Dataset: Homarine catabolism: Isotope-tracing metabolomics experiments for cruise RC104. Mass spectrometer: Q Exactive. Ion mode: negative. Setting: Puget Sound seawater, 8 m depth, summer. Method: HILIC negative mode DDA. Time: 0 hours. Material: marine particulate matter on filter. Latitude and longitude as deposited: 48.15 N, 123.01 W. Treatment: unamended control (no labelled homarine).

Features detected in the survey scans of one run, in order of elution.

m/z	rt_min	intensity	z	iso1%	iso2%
171.065	2.40	3.9e4	-	-	-
159.101	2.40	3.8e4	-	-	-
92.020	2.40	3.8e4	-	-	-
93.000	2.40	3.6e4	-	-	-
215.099	2.40	3.6e4	-	-	-
201.076	2.40	3.5e4	-	-	-
235.108	2.40	3.4e4	-	-	-
74.989	2.40	3.4e4	-	-	-
141.054	2.40	3.1e4	-	-	-
121.075	2.40	2.9e4	-	-	-
417.228	2.40	2.8e4	-	-	-
151.039	2.40	2.5e4	-	-	-
93.018	2.40	2.3e4	-	-	-
125.059	2.40	1.9e4	-	-	-
273.098	2.40	1.9e4	-	-	-
216.107	2.40	1.9e4	-	-	-
242.139	2.40	1.5e4	-	-	-
113.059	2.40	1.5e4	-	-	-
127.896	2.40	1.3e4	-	-	-
187.097	2.40	1.3e4	-	-	-
125.899	2.42	2.9e4	-	-	-
156.056	2.42	1.2e4	-	-	-
120.055	2.44	8.4e4	-	-	-
63.991	2.44	8.2e4	-	-	-
148.050	2.44	8.1e4	-	-	-
122.035	2.44	8.1e4	-	-	-
134.035	2.44	7.9e4	-	-	-
163.061	2.44	7.7e4	-	-	-
85.998	2.44	7.4e4	-	-	-
121.003	2.44	6.7e4	-	-	-
123.055	2.44	6.3e4	-	-	-
147.066	2.44	6.2e4	-	-	-
171.067	2.44	5.9e4	-	-	-
74.992	2.44	5.7e4	-	-	-
150.066	2.44	5.5e4	-	-	-
130.040	2.44	5.1e4	-	-	-
157.051	2.44	4.9e4	-	-	-
95.024	2.44	4.8e4	-	-	-
118.040	2.44	4.5e4	-	-	-
124.050	2.44	4.4e4	-	-	-
66.008	2.44	4.3e4	-	-	-
160.062	2.44	4.3e4	-	-	-
108.055	2.44	4.2e4	-	-	-
175.062	2.44	3.9e4	-	-	-
159.067	2.44	3.8e4	-	-	-
162.066	2.44	3.4e4	-	-	-
138.066	2.44	3.2e4	-	-	-
149.046	2.44	3.2e4	-	-	-
135.066	2.44	3.2e4	-	-	-
119.024	2.44	2.8e4	-	-	-
90.008	2.44	2.7e4	-	-	-
177.077	2.44	2.6e4	-	-	-
144.055	2.44	2.5e4	-	-	-
146.071	2.44	2.5e4	-	-	-
189.077	2.44	2.5e4	-	-	-
172.062	2.44	2.2e4	-	-	-
198.078	2.44	2.1e4	-	-	-
110.023	2.44	1.8e4	-	-	-
133.039	2.44	1.8e4	-	-	-
146.035	2.44	1.8e4	-	-	-
116.024	2.44	1.5e4	-	-	-
174.077	2.44	1.4e4	-	-	-
135.055	2.44	1.2e4	-	-	-
111.055	2.47	4.5e4	-	-	-
156.942	2.47	2.2e4	-	-	-
76.987	2.51	2.3e4	-	-	-
222.914	2.51	1.6e4	-	-	-
95.984	2.51	1.2e4	-	-	-
98.954	2.53	6.8e4	-	-	-
140.964	2.53	4.2e4	-	-	-
400.867	2.53	3.0e4	-	-	-
268.924	2.53	1.4e4	-	-	-
123.019	2.53	1.2e4	-	-	-
312.901	2.55	1.6e4	-	-	-
355.187	2.55	1.1e4	-	-	-
211.912	2.57	4.2e4	-	-	-
159.067	2.57	3.7e4	-	-	-
114.900	2.57	1.3e4	-	-	-
96.987	2.57	1.3e4	-	-	-
96.910	2.57	1.2e4	-	-	-
215.082	2.60	1.7e4	-	-	-
416.841	2.60	1.5e4	-	-	-
273.917	2.60	1.1e4	-	-	-
189.017	2.62	1.6e4	-	-	-
178.933	2.62	1.1e4	-	-	-
157.051	2.64	2.5e4	-	-	-
125.034	2.64	2.3e4	-	-	-
121.039	2.64	2.3e4	-	-	-
118.941	2.64	1.8e4	-	-	-
110.043	2.64	1.4e4	-	-	-
440.860	2.64	1.2e4	-	-	-
145.051	2.67	6.3e4	-	-	-
246.929	2.67	2.2e4	-	-	-
74.023	2.67	1.8e4	-	-	-
61.013	2.67	1.6e4	-	-	-
211.279	2.68	5.2e4	-	-	-
212.874	2.68	5.1e4	-	-	-
61.036	2.68	3.8e4	-	-	-
61.002	2.68	2.4e4	-	-	-
61.026	2.68	1.3e4	-	-	-
112.984	2.68	1.3e4	-	-	-
180.957	2.70	3.4e4	-	-	-
212.236	2.70	3.2e4	-	-	-
157.051	2.70	1.8e4	-	-	-
135.035	2.70	1.3e4	-	-	-
212.018	2.73	3.9e4	-	-	-
164.034	2.73	2.3e4	-	-	-
138.940	2.73	1.8e4	-	-	-
297.153	2.73	1.3e4	-	-	-
156.056	2.73	1.1e4	-	-	-
194.905	2.75	3.1e4	-	-	-
94.028	2.75	3.0e4	-	-	-
96.934	2.75	2.5e4	-	-	-
212.123	2.75	1.9e4	-	-	-
61.026	2.75	1.8e4	-	-	-
160.014	2.77	1.6e4	-	-	-
212.132	2.80	3.6e4	-	-	-
143.914	2.80	1.5e4	-	-	-
61.004	2.82	1.3e4	-	-	-
123.901	2.84	6.1e4	-	-	-
294.903	2.84	6.1e4	-	-	-
334.896	2.84	4.0e4	-	-	-
416.841	2.84	1.3e4	-	-	-
63.991	2.84	1.2e4	-	-	-
157.011	2.84	1.2e4	-	-	-
145.982	2.84	1.1e4	-	-	-
154.946	2.84	1.1e4	-	-	-
244.905	2.86	3.1e4	-	-	-
101.023	2.86	1.3e4	-	-	-
65.013	2.88	4.6e4	-	-	-
152.985	2.88	4.2e4	-	-	-
125.034	2.90	5.3e4	-	-	-
74.023	2.90	1.3e4	-	-	-
212.874	2.92	5.3e4	-	-	-
211.278	2.92	5.2e4	-	-	-
127.002	2.92	2.3e4	-	-	-
212.025	2.92	1.9e4	-	-	-
156.995	2.92	1.3e4	-	-	-
236.124	2.95	1.4e4	-	-	-
90.008	2.95	1.3e4	-	-	-
145.051	2.97	5.7e4	-	-	-
134.071	2.97	2.0e4	-	-	-
212.124	2.99	1.8e4	-	-	-
265.157	2.99	1.6e4	-	-	-
114.933	2.99	1.5e4	-	-	-
61.017	3.02	7.8e4	-	-	-
211.066	3.02	1.2e4	-	-	-
216.076	3.02	1.1e4	-	-	-
99.044	3.02	1.1e4	-	-	-
61.115	3.04	1.8e4	-	-	-
201.124	3.04	1.1e4	-	-	-
145.051	3.06	7.1e4	-	-	-
61.020	3.06	1.3e4	-	-	-
95.984	3.06	1.3e4	-	-	-
134.864	3.06	1.2e4	-	-	-
350.870	3.08	1.5e4	-	-	-
61.036	3.15	4.2e4	-	-	-
96.910	3.15	1.3e4	-	-	-
211.786	3.15	1.2e4	-	-	-
157.010	3.15	1.1e4	-	-	-
74.023	3.17	1.5e4	-	-	-
157.051	3.19	2.6e4	-	-	-
161.082	3.19	1.3e4	-	-	-
165.077	3.19	1.2e4	-	-	-
98.035	3.19	1.1e4	-	-	-
97.039	3.22	2.8e4	-	-	-
177.077	3.22	2.2e4	-	-	-
66.008	3.22	2.2e4	-	-	-
337.330	3.22	1.7e4	-	-	-
153.018	3.22	1.5e4	-	-	-
88.003	3.22	1.1e4	-	-	-
163.061	3.24	6.4e4	-	-	-
148.050	3.24	6.0e4	-	-	-
133.051	3.24	5.8e4	-	-	-
136.050	3.24	5.8e4	-	-	-
134.035	3.24	5.4e4	-	-	-
122.035	3.24	5.2e4	-	-	-
147.066	3.24	3.8e4	-	-	-
171.067	3.24	3.5e4	-	-	-
99.924	3.24	2.2e4	-	-	-
113.034	3.24	2.0e4	-	-	-
152.045	3.24	1.9e4	-	-	-
123.019	3.24	1.8e4	-	-	-
133.039	3.24	1.4e4	-	-	-
236.124	3.26	2.0e4	-	-	-
250.036	3.26	1.8e4	-	-	-
133.990	3.30	2.0e4	-	-	-
115.006	3.30	1.8e4	-	-	-
474.285	3.33	1.4e4	-	-	-
145.051	3.35	8.3e4	-	-	-
110.035	3.35	4.9e4	-	-	-
76.987	3.35	1.2e4	-	-	-
128.034	3.37	1.1e4	-	-	-
211.279	3.39	5.4e4	-	-	-
212.131	3.39	3.8e4	-	-	-
268.924	3.39	1.4e4	-	-	-
135.055	3.39	1.2e4	-	-	-
61.017	3.41	8.1e4	-	-	-
141.000	3.41	7.9e4	-	-	-
211.911	3.41	3.3e4	-	-	-
